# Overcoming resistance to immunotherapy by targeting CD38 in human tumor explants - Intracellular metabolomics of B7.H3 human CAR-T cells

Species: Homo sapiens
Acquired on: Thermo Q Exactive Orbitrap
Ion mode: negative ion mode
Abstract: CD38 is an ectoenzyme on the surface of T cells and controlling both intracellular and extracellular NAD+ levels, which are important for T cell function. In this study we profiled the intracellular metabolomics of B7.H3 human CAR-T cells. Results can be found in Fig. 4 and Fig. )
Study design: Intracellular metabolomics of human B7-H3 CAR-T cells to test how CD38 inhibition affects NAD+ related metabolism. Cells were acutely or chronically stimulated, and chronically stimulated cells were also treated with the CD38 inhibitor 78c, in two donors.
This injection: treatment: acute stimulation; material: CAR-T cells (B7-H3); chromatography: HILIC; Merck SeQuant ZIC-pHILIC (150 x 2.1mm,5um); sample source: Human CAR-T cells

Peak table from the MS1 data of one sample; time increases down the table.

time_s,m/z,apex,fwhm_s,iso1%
3,232.924,5.9e5,5,-
14,131.036,9.4e5,6,6
14,157.052,6.7e5,6,-
14,133.052,6.7e5,6,-
14,118.041,5.7e5,5,-
14,130.041,5.2e5,6,-
14,120.056,5.2e5,6,-
14,119.025,3.5e5,6,-
14,160.051,3.5e5,6,-
14,172.062,3.1e5,6,-
14,214.073,3.0e5,6,-
14,121.040,2.8e5,6,-
14,144.056,2.4e5,5,-
14,210.078,2.1e5,6,-
14,201.078,2.1e5,6,-
14,178.062,1.8e5,6,-
14,191.057,1.8e5,6,-
14,243.099,1.7e5,7,-
14,116.025,1.6e5,6,-
14,185.083,1.6e5,6,-
14,123.020,1.6e5,6,-
14,200.057,1.6e5,6,-
14,205.073,1.6e5,5,-
14,237.089,1.6e5,7,-
14,174.078,1.5e5,6,-
14,241.084,1.5e5,5,-
14,199.062,1.5e5,6,-
15,145.052,1.4e6,5,-
15,116.928,1.0e6,7,-
15,163.062,9.3e5,5,-
15,121.052,9.2e5,5,-
15,148.051,9.2e5,5,-
15,122.036,8.2e5,5,-
15,171.067,8.2e5,5,-
15,136.051,7.6e5,5,-
15,175.062,6.1e5,5,-
15,232.924,5.2e5,5,-
15,159.067,5.0e5,5,-
15,147.067,4.6e5,6,-
15,202.073,4.2e5,5,-
